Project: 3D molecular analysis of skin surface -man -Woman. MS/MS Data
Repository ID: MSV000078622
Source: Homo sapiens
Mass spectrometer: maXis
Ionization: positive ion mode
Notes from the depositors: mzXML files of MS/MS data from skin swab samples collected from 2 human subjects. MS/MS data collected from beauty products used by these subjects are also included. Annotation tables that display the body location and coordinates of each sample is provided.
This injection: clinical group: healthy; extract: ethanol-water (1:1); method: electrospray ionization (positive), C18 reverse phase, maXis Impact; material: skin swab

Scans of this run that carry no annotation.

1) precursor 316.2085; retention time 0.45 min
99.0435 30
106.0383 42
115.0876 45
116.0716 32
120.0933 42
132.0634 35
137.8303 32
140.0633 5
145.0739 33
150.0604 49
158.9764 30
169.0851 44
196.9286 39
211.1128 38
216.1201 49
216.1493 12
217.1246 22
223.0522 26
225.0060 37
227.2292 12
243.1307 58
253.0195 30
259.1556 29
271.0814 30
277.1299 39
280.0860 21
316.2081 100

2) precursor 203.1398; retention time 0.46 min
110.0737 29
127.1143 33
129.1143 26
130.0543 30
132.1052 61
153.1377 24
157.1328 24
160.9698 40
184.9582 32
185.0421 27
186.9608 59
187.9743 23
188.1299 23
201.0803 26
201.1339 31
203.1421 100

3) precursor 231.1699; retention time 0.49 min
114.9597 26
116.0708 32
123.0619 35
130.0884 29
136.9908 31
151.0420 38
170.0440 18
187.1405 24
188.0289 24
188.9852 26
190.9774 18
192.9724 31
195.1485 38
209.2285 38
212.9928 35
229.1110 19
229.1550 100
231.1705 36

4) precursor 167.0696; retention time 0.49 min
98.9565 21
103.0552 38
107.0530 52
110.9774 57
114.9575 26
120.0171 45
120.0846 100
121.0833 13
121.1621 12
123.1193 25
124.0373 23
131.0866 46
142.0983 45
149.0604 34
149.1211 62
149.9668 34
150.0020 32
151.0934 32
151.9531 48
154.1317 29

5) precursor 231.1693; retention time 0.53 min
96.9419 26
116.0755 21
116.9696 35
117.0815 29
117.9379 29
128.9200 21
132.1024 32
141.9561 27
152.0292 34
156.1057 40
161.9737 46
176.9765 20
186.1239 22
187.9199 26
188.1245 31
190.9352 6
190.9709 17
197.0210 39
201.1566 32
205.0673 22
212.1110 23
212.2095 29
227.1065 32
229.1527 71
229.2165 22
231.1681 100

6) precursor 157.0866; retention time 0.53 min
93.0728 52
102.9509 21
110.0758 59
112.0297 55
113.0264 51
125.9706 54
139.0456 53
141.0519 26
141.9524 56
143.8758 33
155.1143 45
157.0838 100

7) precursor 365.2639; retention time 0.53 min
135.0831 23
142.1198 17
151.0983 33
160.1330 32
181.9559 30
188.0754 26
218.0906 12
232.1572 26
242.9305 35
251.0833 19
264.9995 34
271.9604 12
273.0083 19
273.0642 21
273.9857 10
275.1991 19
277.0574 25
279.1613 34
290.0949 38
291.0956 32
303.1411 19
307.3058 33
323.0320 21
331.1110 19
332.1256 23
343.2009 37
363.2141 17
365.2653 100

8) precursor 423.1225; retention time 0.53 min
123.0531 29
136.0770 39
139.0427 82
147.0436 28
151.0421 33
190.0591 44
200.0378 47
229.0840 31
249.2013 30
250.0910 26
289.0689 37
291.0825 100
291.1126 33
295.1942 37
303.0960 42
331.1073 24
333.0582 33
338.1874 32
352.8749 27
357.2017 31
362.8046 20
363.0738 39
375.2351 48
380.2396 45
384.2038 46
393.8074 27
406.1760 41
420.9377 21

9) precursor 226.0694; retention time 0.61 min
98.9804 62
114.9662 43
116.0805 56
118.0872 100
128.9834 51
152.9681 44
154.9879 33
159.9719 52
163.9425 46
167.1093 49
169.8159 35
173.1408 46
177.0244 50
179.0023 48
179.9833 56
181.0527 71
183.1149 60
189.0128 39
197.1078 37
201.9931 59
207.0585 33
207.0900 39
209.0245 55
209.9432 44

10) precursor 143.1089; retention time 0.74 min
97.0635 19
115.8876 13
118.9623 17
124.0862 24
125.1012 37
143.1081 100

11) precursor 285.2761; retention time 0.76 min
110.8749 35
118.0980 33
125.0968 27
127.0069 35
143.1085 23
155.1465 24
160.1507 36
216.2055 34
223.2014 28
225.0573 19
225.1064 72
225.1409 28
245.0724 30
246.0515 30
247.2391 19
257.2474 25
265.0614 36
283.1220 15
285.2790 100

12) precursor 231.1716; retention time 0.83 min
99.0079 33
100.9357 29
111.9690 28
116.0717 25
117.9356 25
118.0891 35
132.1029 35
135.1524 37
146.0464 27
153.0367 22
158.9564 22
183.1156 100
183.7883 31
184.1203 32
185.1640 22
186.1753 36
187.1268 24
190.9681 30
191.9758 20
200.1024 23
211.0023 20
211.1671 32
215.0188 18
229.0157 24
229.1187 74
229.1561 44
229.2194 31
231.1734 84

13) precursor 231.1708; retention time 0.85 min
82.9501 20
90.8859 21
109.1010 19
113.9655 19
116.0738 16
118.0866 38
127.1121 22
131.0115 22
134.1088 16
137.0187 15
154.9951 14
157.1054 22
158.1172 16
181.0042 19
183.0177 16
183.1140 43
184.1176 23
185.1180 14
187.0370 24
190.9670 38
191.9676 15
208.9753 15
209.0645 16
211.0082 32
211.9834 19
224.9047 14
229.1176 19
231.1736 100

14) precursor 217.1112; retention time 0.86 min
93.0728 91
96.9654 58
115.0984 74
128.9900 49
137.0280 60
141.0968 72
144.1169 88
167.0165 47
172.0478 53
174.0030 70
174.9966 100
183.0553 56
193.0056 70
204.1479 35
215.1239 100
215.1998 56

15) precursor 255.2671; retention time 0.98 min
101.0656 63
115.0256 71
119.0032 71
123.0793 90
133.9727 98
139.1145 87
140.0561 94
151.0736 12
153.9758 54
163.1963 92
195.1009 73
198.1478 98
213.9315 65
231.0393 87
236.9872 100
244.8878 81
253.0985 69

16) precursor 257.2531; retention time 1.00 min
111.0821 95
177.9464 67
199.0957 100
214.9281 48
222.0368 76
233.9886 93
239.1487 57
255.2717 88

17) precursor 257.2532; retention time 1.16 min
109.1154 79
130.9977 56
135.8773 62
139.1135 59
149.1380 71
165.9021 79
171.0208 67
185.0203 64
193.0856 62
197.0849 62
200.9052 24
209.9542 85
219.0140 68
231.0152 73
233.2101 68
235.9408 20
236.1273 68
236.9934 64
239.1488 68
255.2686 100

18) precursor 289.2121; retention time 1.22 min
123.0439 24
134.1247 31
140.1102 34
160.1314 37
172.0996 40
195.9800 32
214.9863 34
224.9967 31
228.9678 39
243.0105 32
251.0952 19
270.2495 37
271.2000 17
273.2148 62
287.2778 17
289.2144 100

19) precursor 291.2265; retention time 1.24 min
89.0287 63
115.0405 27
116.1144 50
126.0976 41
131.0066 53
134.0670 44
142.1194 77
160.1344 100
180.1829 42
183.1115 53
188.0040 33
189.0203 28
190.9374 36
207.1064 32
217.1360 38
229.0262 32
230.8940 56
237.1065 48
253.1933 42
264.2996 57
265.9293 30
271.1924 28
273.0372 32
273.2148 28
286.1558 37
289.2204 42
289.2509 34
291.2295 42

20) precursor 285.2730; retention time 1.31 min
88.0663 88
95.0895 45
107.0900 61
131.1081 92
132.1136 45
135.1221 64
139.1205 70
159.1344 69
194.0018 92
208.9174 44
210.8720 80
212.9983 80
215.2024 64
219.1907 64
223.0818 75
224.9969 44
229.0354 77
239.1641 100
245.8822 83
247.2508 70
265.1739 44
268.2645 48
283.1145 58
283.2627 70

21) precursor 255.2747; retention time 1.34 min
80.8772 41
163.1482 67
168.9971 82
183.9123 69
191.0807 75
193.9742 62
195.0732 74
201.1846 72
214.1267 33
219.2089 75
237.1007 48
239.1474 75
252.9974 62
253.0480 100

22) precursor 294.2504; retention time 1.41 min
87.9171 16
117.8492 9
146.1136 18
160.1339 100
161.1490 17
162.1406 23
166.0816 14
167.0729 15
202.0577 19
221.1159 11
237.2172 16
245.8887 15
254.8937 20
274.0677 13
277.1863 11
279.2309 11
283.3424 19

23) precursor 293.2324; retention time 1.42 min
92.9634 33
95.9024 37
112.0785 31
115.0279 17
120.0846 29
139.0385 31
142.0011 44
142.1220 42
160.1367 100
161.0657 25
179.0685 25
192.0171 19
210.0005 25
214.9225 5
216.8756 25
221.9393 26
226.8785 28
232.0994 28
235.0951 11
273.2218 33
274.2172 34
279.0314 26
291.2278 32
291.2686 28

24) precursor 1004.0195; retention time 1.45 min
153.0686 8
431.3005 9
477.0130 13
583.9051 9
614.9808 11
620.0790 4
669.7443 9
692.1446 6
710.9337 5
795.3320 9
848.1117 10
857.2227 9
892.4227 7
921.9939 5
922.0422 7
938.8922 6
942.9573 7
943.9919 100
944.1126 8
944.1676 4
945.0001 17
945.0728 9
946.0135 9
946.2966 10
946.9946 5
948.3607 6
950.3533 8
974.3908 7

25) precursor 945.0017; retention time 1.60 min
190.9292 66
397.3446 32
437.7419 49
473.8625 26
481.7659 68
534.8068 100
538.3514 21
540.8243 83
684.8862 77
696.6220 70
762.4122 53
766.2357 79
773.1309 72
792.5446 30
794.6075 75
841.3270 66
875.1366 47
894.1586 55
931.2912 38
938.6047 45
939.1352 34
943.3537 30
944.9896 38

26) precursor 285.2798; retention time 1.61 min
107.9068 11
113.0620 9
137.0952 11
144.1404 12
146.1181 11
148.0898 10
158.0092 10
174.9909 10
177.1136 14
191.1821 12
193.9960 12
195.1368 8
195.1646 4
215.0299 7
225.1011 12
226.2370 5
234.0553 16
243.2355 16
247.2599 10
265.1736 10
267.1409 11
268.1501 12
269.1938 7
283.2112 7
283.2614 9
283.2983 7
283.7272 3
285.2780 100

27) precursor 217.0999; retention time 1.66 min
127.0804 41
128.9897 33
129.0847 46
135.0018 62
144.0878 77
147.1011 65
147.9277 9
154.9625 26
174.9936 46
183.1015 100
186.9305 58
198.9720 51
199.1826 28
201.0122 61
215.0860 62

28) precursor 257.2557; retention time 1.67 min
128.8474 26
131.1091 67
165.9890 90
173.0328 100
184.8848 53
187.1782 86
193.1130 93
220.2198 79
224.9281 74
231.0392 62
237.0299 81
238.2139 71
240.2052 55
250.8840 64
250.9849 90
253.9030 10
255.2651 52

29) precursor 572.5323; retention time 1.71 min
149.1669 5
165.0699 20
214.0623 28
278.9511 36
289.0850 31
301.9772 28
385.9990 24
390.8659 22
414.0935 27
450.9712 22
453.0908 22
479.0658 18
484.8804 33
513.8928 16
526.5089 100
527.0257 31

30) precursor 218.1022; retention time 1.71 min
79.8710 30
97.9926 34
125.9747 38
129.0710 22
130.9997 40
133.0391 28
144.0835 100
177.0078 30
177.9648 16
178.9297 29
183.1087 41
193.0576 50
200.9219 50
204.0791 31
211.0944 42
214.8053 38

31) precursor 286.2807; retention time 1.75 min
97.9533 43
103.0880 38
144.0999 28
146.9757 34
159.0540 39
193.9962 14
195.0786 24
207.9865 34
215.2023 36
224.9341 32
225.1103 35
227.1720 24
245.1930 43
266.0494 6
267.0143 23
268.2676 22
279.0144 24
281.0290 15
284.3239 29
286.2833 100

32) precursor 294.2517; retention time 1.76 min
102.0944 17
106.0751 17
127.1006 15
142.1289 21
147.8382 14
160.1349 100
166.0878 16
189.0395 17
195.1842 13
204.9899 20
225.0446 16
230.8669 14
231.0151 7
235.1100 24
237.2200 17
270.9009 18
273.8797 20

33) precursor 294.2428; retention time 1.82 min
88.9856 15
98.9939 15
107.0858 8
120.0780 14
133.1058 18
140.0428 20
145.0403 23
148.0416 5
160.1345 100
161.1361 30
173.0173 14
195.1815 14
200.9672 13
205.1012 11
219.0198 22
222.0309 12
232.0947 13
232.9644 14
236.0508 19
252.8770 12
256.9021 13
261.2194 7
274.0346 15
274.2224 11
292.1247 9

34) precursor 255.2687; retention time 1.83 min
97.0986 75
144.1072 75
152.0609 82
155.9724 68
161.9101 65
167.9252 74
185.9987 44
196.1307 61
196.9899 56
199.1013 77
202.1679 68
212.0063 68
214.1353 100
255.2694 79

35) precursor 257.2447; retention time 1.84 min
90.8725 18
95.0837 21
101.0597 24
110.9794 22
113.0644 28
115.0791 17
116.0266 27
135.1213 22
136.0281 17
139.0384 21
145.0044 19
158.1095 21
167.1423 20
167.9898 17
177.1749 20
187.1675 33
187.9688 20
190.9679 18
195.0677 27
199.0986 18
219.0435 19
223.0463 20
223.0671 19
231.0062 17
239.1488 17
241.1131 18
255.2305 19
257.2439 100

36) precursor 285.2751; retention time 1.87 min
109.1051 35
111.0822 28
113.1364 28
117.0750 26
121.1139 26
128.0493 35
135.1200 33
149.0142 34
164.1563 50
167.1476 37
173.1536 46
187.1743 32
192.9779 29
194.0214 35
196.1866 46
209.2025 30
223.0939 36
225.2420 30
245.0190 34
249.1446 26
254.0843 36
266.2609 28
267.1025 28
267.7566 33
270.2108 32
273.2252 33
283.1583 35
285.2755 100

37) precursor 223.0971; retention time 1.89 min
90.8839 36
111.9921 28
112.9819 24
127.0738 24
136.9534 28
141.9590 55
142.9582 28
159.9690 33
163.0287 21
182.9475 22
182.9781 24
183.1279 24
183.9584 27
186.8872 28
189.1409 24
189.9930 30
197.1464 29
200.9871 21
201.0125 21
202.0548 31
203.1027 27
206.9234 35
207.0150 21
207.2183 23
210.1532 35
221.0862 26
221.1187 24
223.0949 100

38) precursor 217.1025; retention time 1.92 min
108.9429 33
124.0481 29
129.9838 22
144.0841 33
144.1501 6
145.0868 27
146.9950 32
151.9749 8
152.9873 35
155.0641 35
160.1123 26
165.0112 22
168.8159 24
171.8570 13
174.9884 24
175.0727 22
183.1116 25
184.1119 22
186.1099 27
196.7972 31
201.0377 26
214.9718 23
215.0885 25
217.1017 100

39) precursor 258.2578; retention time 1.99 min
88.0925 57
117.0943 89
121.1072 64
158.0895 34
166.9777 70
168.2091 91
171.0260 84
187.9306 70
197.1269 71
197.2359 68
202.1878 70
211.0427 23
215.2025 70
238.0270 55
239.1482 100
241.1996 77
256.2233 39
256.2683 73

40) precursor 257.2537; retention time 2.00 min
97.1045 73
103.0861 63
121.0656 83
128.9827 83
167.0703 78
184.9202 75
194.2126 97
195.1260 62
219.2055 28
221.1602 88
223.0552 40
227.1332 100
239.1458 70
243.1256 75
254.9508 67
255.1256 70
255.2655 82

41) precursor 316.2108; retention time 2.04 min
102.0946 33
170.9767 28
192.9807 20
198.0501 36
199.1578 22
229.0176 11
232.9916 31
269.0802 26
272.9030 8
273.2186 19
277.9921 25
281.1295 26
296.2000 25
314.1914 25
316.2143 100

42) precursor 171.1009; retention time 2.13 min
87.0557 16
97.0676 13
98.1015 10
100.0922 15
107.0883 13
110.9819 16
111.0280 19
111.1119 4
125.0658 17
130.0070 18
141.0546 13
142.0774 13
143.0324 14
145.1343 16
149.0656 18
150.0219 12
151.9682 15
152.1081 14
152.9633 14
153.0889 31
153.1110 13
155.1020 16
164.9864 4
169.0497 17
171.1015 100

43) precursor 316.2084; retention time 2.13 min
125.1214 22
141.0900 37
199.0207 27
212.9033 25
256.9254 29
277.0216 37
281.1103 35
287.1713 27
295.1948 38
303.2076 30
314.2084 45
316.2119 100

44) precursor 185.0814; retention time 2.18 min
91.0551 13
97.9725 29
117.9598 21
123.9800 17
124.9257 22
125.0614 19
139.0443 22
140.0473 23
141.9604 30
142.9373 23
142.9635 16
145.9506 21
147.0223 33
153.0552 27
154.9732 26
159.9682 22
167.0761 24
183.0748 20
185.0833 100

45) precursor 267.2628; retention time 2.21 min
97.1049 42
100.9901 50
128.9881 48
130.1569 53
138.8935 33
145.0145 45
156.0402 75
175.9936 44
185.0807 16
207.0989 53
216.1443 58
222.0972 49
223.0471 58
225.0699 56
227.2511 36
253.1662 44
258.9837 40
261.0855 78
265.1507 100

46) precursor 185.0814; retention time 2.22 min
97.9776 10
100.9282 10
109.1077 12
110.0400 18
111.0471 15
116.9621 12
122.0117 16
124.0356 8
125.0593 12
125.9845 12
127.0409 12
129.0019 19
139.0391 18
141.9591 52
142.9613 8
145.1034 11
147.0273 15
151.0769 17
153.0575 27
154.0607 12
154.8521 7
155.0378 16
159.9673 13
163.1211 14
169.0886 18
172.0642 19
183.1046 10
185.0832 100

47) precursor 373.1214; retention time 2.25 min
120.0614 52
133.0127 37
150.9696 49
255.0097 27
277.0457 36
285.3138 48
299.6984 13
339.1963 43
354.1975 34
355.0669 38
355.9223 31
357.2128 80
358.2123 35
371.1723 60
371.1876 35
371.2016 45
371.2736 23
373.1233 100

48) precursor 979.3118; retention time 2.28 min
173.0998 15
185.1029 19
186.1006 15
223.0984 13
238.9567 17
282.1098 12
316.1223 12
323.9609 14
369.1909 13
501.1609 100
502.1584 18
503.1653 13
504.1730 13
569.1317 12
635.7957 17
665.0610 13
683.8977 12
686.0225 15
730.6736 13
741.8233 17
763.5619 16
778.5470 17
794.5862 14
828.9417 15
852.7198 16
862.9833 12
891.0983 13
894.6898 12

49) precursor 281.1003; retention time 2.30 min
109.0664 64
130.9645 72
133.9807 71
139.0348 51
149.1440 57
153.0624 50
160.0835 62
185.0922 56
191.0712 64
192.1206 81
202.0479 62
203.0731 51
209.0601 100
209.9847 56
221.0287 44
221.0805 69
223.0539 57
225.0465 85
228.9981 74
232.0617 67
233.0601 56
235.0388 78
249.0553 72
250.0675 58
253.0753 65
259.0616 64
263.0985 65
266.8476 75

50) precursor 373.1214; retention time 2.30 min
101.0304 32
110.0724 22
158.0807 27
191.8945 42
198.0795 9
225.1481 32
233.0479 26
243.0189 21
257.1052 28
268.2537 29
268.9809 24
271.1031 25
311.0201 26
313.1750 25
315.2703 31
316.1082 26
331.0697 10
332.7953 8
353.2960 21
354.4339 15
357.2115 73
357.4297 8
358.0055 14
362.7160 16
371.2356 27
373.1252 100

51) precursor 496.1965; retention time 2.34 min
133.0519 38
153.0551 36
170.0608 28
183.0623 29
185.0804 100
194.0583 27
208.0085 42
209.0823 44
209.8378 32
219.0188 34
227.0900 72
232.1255 33
237.0689 29
259.0681 27
269.7616 28
272.9904 28
281.1043 63
285.1798 34
299.1058 30
314.1609 34
317.1130 27
323.0414 34
329.1331 41
347.1387 28
451.1362 31
453.3155 34
471.1462 46
487.7067 46
